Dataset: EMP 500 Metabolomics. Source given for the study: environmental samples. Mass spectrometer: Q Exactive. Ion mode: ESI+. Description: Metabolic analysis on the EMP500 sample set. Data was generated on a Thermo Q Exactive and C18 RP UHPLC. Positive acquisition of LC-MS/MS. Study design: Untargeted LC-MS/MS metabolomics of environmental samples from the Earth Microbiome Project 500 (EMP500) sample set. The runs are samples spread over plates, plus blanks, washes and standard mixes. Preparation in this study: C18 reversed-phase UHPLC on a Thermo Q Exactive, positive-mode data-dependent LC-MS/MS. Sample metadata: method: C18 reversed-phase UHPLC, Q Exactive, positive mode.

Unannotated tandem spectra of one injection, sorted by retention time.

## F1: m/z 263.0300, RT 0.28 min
<moz>72.0810 80.9480 84.0444 87.0442 130.0498 136.0618 148.0598 187.0546 205.0683 206.0458 216.9921</moz>
<intensity>4 100 3 3 3 3 3 12 55 11 3</intensity>

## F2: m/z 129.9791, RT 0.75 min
<moz>77.9987 84.0444 84.0808 87.0041 88.9526 96.0092 97.0075 106.9628 113.9636</moz>
<intensity>7 3 12 100 19 13 11 5 28</intensity>

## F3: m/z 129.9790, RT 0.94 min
<moz>77.9990 84.0445 84.0809 86.0064 87.0041 88.9527 96.0093 97.0076 106.9630 113.9636 120.0236 125.9610</moz>
<intensity>7 5 9 4 100 22 14 13 7 31 4 3</intensity>

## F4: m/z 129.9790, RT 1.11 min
<moz>77.9988 84.0444 84.0809 86.0064 87.0041 88.9526 96.0093 97.0075 106.9630 113.9637 120.0237</moz>
<intensity>9 4 10 4 100 20 14 9 4 29 3</intensity>

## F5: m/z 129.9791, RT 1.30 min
<moz>77.9988 84.0809 86.0064 87.0041 88.9526 96.0093 97.0076 106.9631 113.9637</moz>
<intensity>5 9 4 100 15 13 9 4 28</intensity>

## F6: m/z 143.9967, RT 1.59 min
<moz>56.9652 70.0128 79.0180 84.9598 88.0232 102.9702 120.9808 122.0192</moz>
<intensity>6 4 25 100 16 24 11 9</intensity>

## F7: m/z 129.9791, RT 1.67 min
<moz>77.9989 84.0809 86.0064 87.0041 88.9526 96.0093 97.0075 113.9637</moz>
<intensity>8 5 4 100 9 15 4 32</intensity>

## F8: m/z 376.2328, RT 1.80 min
<moz>58.0656 80.9478 82.9451 86.0963 95.0854 144.1016 236.1494 237.1528 243.0879 358.2223 376.2370</moz>
<intensity>4 4 3 10 7 10 100 4 22 27 83</intensity>

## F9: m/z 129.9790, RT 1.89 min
<moz>77.9989 84.0808 86.0064 87.0041 88.9527 96.0093 113.9637</moz>
<intensity>7 4 4 100 7 14 34</intensity>

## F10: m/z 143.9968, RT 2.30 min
<moz>56.9652 70.0128 79.0181 84.9598 85.0397 88.0232 97.0284 102.9703 120.9809 121.9662 122.0192</moz>
<intensity>13 13 100 48 5 58 3 11 5 5 11</intensity>

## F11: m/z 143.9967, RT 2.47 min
<moz>56.9652 70.0128 79.0180 84.9598 85.0397 88.0232 102.9702 120.9807 121.9661 122.0191</moz>
<intensity>13 13 100 33 5 61 8 4 5 9</intensity>

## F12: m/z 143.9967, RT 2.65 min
<moz>56.9652 70.0128 79.0180 84.9598 85.0397 88.0232 97.0284 102.9702 121.9661 122.0192</moz>
<intensity>13 14 100 23 5 59 3 5 4 7</intensity>

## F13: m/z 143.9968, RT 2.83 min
<moz>56.9652 70.0128 79.0180 84.9598 85.0397 88.0232 102.9702 121.9661 122.0193</moz>
<intensity>12 15 100 14 4 55 4 5 5</intensity>

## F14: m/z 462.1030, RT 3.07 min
<moz>257.0443 258.0473 275.0550 311.0543 312.0586 329.0653 330.0710</moz>
<intensity>100 6 12 80 5 60 5</intensity>

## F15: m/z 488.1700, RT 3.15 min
<moz>179.0339 269.0444 301.0263 329.0206 331.0363 361.0471 393.0736 394.0771 411.0842</moz>
<intensity>6 4 4 9 25 27 100 6 6</intensity>

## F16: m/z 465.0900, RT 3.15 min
<moz>82.9454 105.9615 201.0164 287.0523 316.7178 369.0933 370.0996 397.0884 429.1148 465.0924</moz>
<intensity>2 2 3 12 2 4 8 4 25 100</intensity>

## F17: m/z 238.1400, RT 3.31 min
<moz>87.0441 89.0596 109.0646 133.0857 178.1225 179.1256 238.1434</moz>
<intensity>4 16 4 3 100 5 81</intensity>

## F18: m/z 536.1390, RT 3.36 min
<moz>267.0287 285.0384 299.0544 321.0384 335.0522 339.0500 353.0656 354.0698 361.0318 371.0763 372.0787 379.0424 380.0469</moz>
<intensity>4 6 25 8 15 7 100 8 28 53 5 34 5</intensity>

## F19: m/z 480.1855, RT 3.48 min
<moz>161.1589 299.0541 353.0652 371.0750 403.1014 407.2401 408.2447 456.5342</moz>
<intensity>4 6 100 64 38 26 7 5</intensity>

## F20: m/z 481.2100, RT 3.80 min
<moz>409.2559 410.2589 445.2318 481.2071</moz>
<intensity>100 9 20 16</intensity>

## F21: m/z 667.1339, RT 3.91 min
<moz>108.0442 156.0114 156.0767 218.0230 245.1036 285.0387 303.0487 311.0800 312.0833 339.0502</moz>
<intensity>6 16 19 3 5 27 6 100 6 12</intensity>

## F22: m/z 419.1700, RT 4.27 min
<moz>81.0700 95.0854 109.1010 121.1009 347.2195 347.2924 348.2225 365.3046 383.1961 419.1724</moz>
<intensity>4 5 4 3 100 4 8 4 25 20</intensity>

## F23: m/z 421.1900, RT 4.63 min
<moz>137.0597 181.1224 331.2246 349.2353 350.2385 385.2119 421.1880</moz>
<intensity>5 9 4 100 12 22 14</intensity>

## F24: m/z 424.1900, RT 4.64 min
<moz>69.0703 80.9481 137.0595 181.1225 331.2253 349.2351 350.2390 385.2117 387.2097</moz>
<intensity>8 10 3 4 9 100 38 9 13</intensity>

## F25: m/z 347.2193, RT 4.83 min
<moz>67.0545 80.9479 95.0849 347.2191</moz>
<intensity>2 17 2 100</intensity>

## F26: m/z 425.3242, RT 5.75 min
<moz>80.9480 82.9449 138.9061 157.8651 198.8640 399.7815 425.3228</moz>
<intensity>36 10 2 2 2 2 100</intensity>

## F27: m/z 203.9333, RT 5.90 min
<moz>121.0162 139.0265 162.0425 162.1022 162.9069 163.0977 187.0976</moz>
<intensity>9 14 100 8 60 3 3</intensity>

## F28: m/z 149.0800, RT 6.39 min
<moz>63.9462 67.0295 68.0498 101.1093 108.0555 121.0750 123.9639 124.9672 149.0823</moz>
<intensity>5 10 13 5 10 7 6 6 100</intensity>

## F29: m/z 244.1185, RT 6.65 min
<moz>107.0602 139.1682 162.0658 178.9605 180.9535 185.0809 226.1822 244.1196</moz>
<intensity>8 6 36 10 8 7 8 100</intensity>

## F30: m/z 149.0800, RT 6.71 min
<moz>51.0204 67.0294 68.0500 71.8909 80.0497 107.0605 108.0556 121.0760 124.9680 126.0662 149.0824</moz>
<intensity>3 6 7 3 4 4 8 6 6 4 100</intensity>

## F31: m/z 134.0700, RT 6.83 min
<moz>89.0020 90.0006 91.0006 98.0072 99.0060 100.0059 101.0108 102.0102 108.0110 113.0171 117.9596 119.9571 121.9565 134.0711</moz>
<intensity>19 100 39 12 71 14 14 5 9 5 4 21 5 83</intensity>

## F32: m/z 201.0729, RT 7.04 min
<moz>90.9765 100.0768 128.1435 201.0731</moz>
<intensity>19 4 24 100</intensity>

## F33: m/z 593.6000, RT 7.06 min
<moz>309.3255 310.3087 311.3127 327.3372 404.8410 517.1561 593.5934</moz>
<intensity>34 100 7 31 3 4 5</intensity>

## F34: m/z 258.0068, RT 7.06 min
<moz>62.9822 80.9479 87.9770 90.9766 104.0083 105.0038 147.0139 190.0192</moz>
<intensity>4 100 86 38 63 4 15 19</intensity>

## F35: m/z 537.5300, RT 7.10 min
<moz>51.0644 61.0023 64.9856 72.9466 126.0512 165.9615 229.2864 281.2951 282.2780 299.3061 505.2191</moz>
<intensity>4 4 5 4 4 5 5 37 100 23 6</intensity>

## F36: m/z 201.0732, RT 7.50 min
<moz>90.9768 101.0592 128.1435 201.0736</moz>
<intensity>53 5 21 100</intensity>

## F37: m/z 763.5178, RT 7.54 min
<moz>59.0608 60.0449 101.0710</moz>
<intensity>37 11 100</intensity>

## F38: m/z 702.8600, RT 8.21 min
<moz>90.9767 158.9642 226.9517 294.9388 362.9267 430.9146</moz>
<intensity>36 42 100 5 19 4</intensity>

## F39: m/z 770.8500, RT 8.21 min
<moz>90.9767 158.9642 226.9517 362.9266 522.5013 638.7176</moz>
<intensity>56 43 100 26 8 7</intensity>

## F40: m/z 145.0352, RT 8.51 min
<moz>56.9653 62.9295 84.9598 102.9703 120.9809 121.9662 122.0193</moz>
<intensity>3 4 100 25 11 26 33</intensity>

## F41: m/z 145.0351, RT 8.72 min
<moz>56.9652 84.9598 99.0441 102.9702 120.9808 121.9661 122.0192</moz>
<intensity>3 100 3 26 12 6 25</intensity>

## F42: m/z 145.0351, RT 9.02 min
<moz>56.9652 84.9597 99.0440 102.9702 120.9808 121.9662 122.0191</moz>
<intensity>3 100 4 24 11 4 19</intensity>

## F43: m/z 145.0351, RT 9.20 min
<moz>56.9652 84.9598 102.9702 120.9808 121.9661 122.0191</moz>
<intensity>3 100 24 10 4 22</intensity>

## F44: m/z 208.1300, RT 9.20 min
<moz>84.9598 102.9702 120.9805 125.9862 143.9968 149.0597 162.0072 208.1336</moz>
<intensity>100 19 5 15 36 8 5 5</intensity>
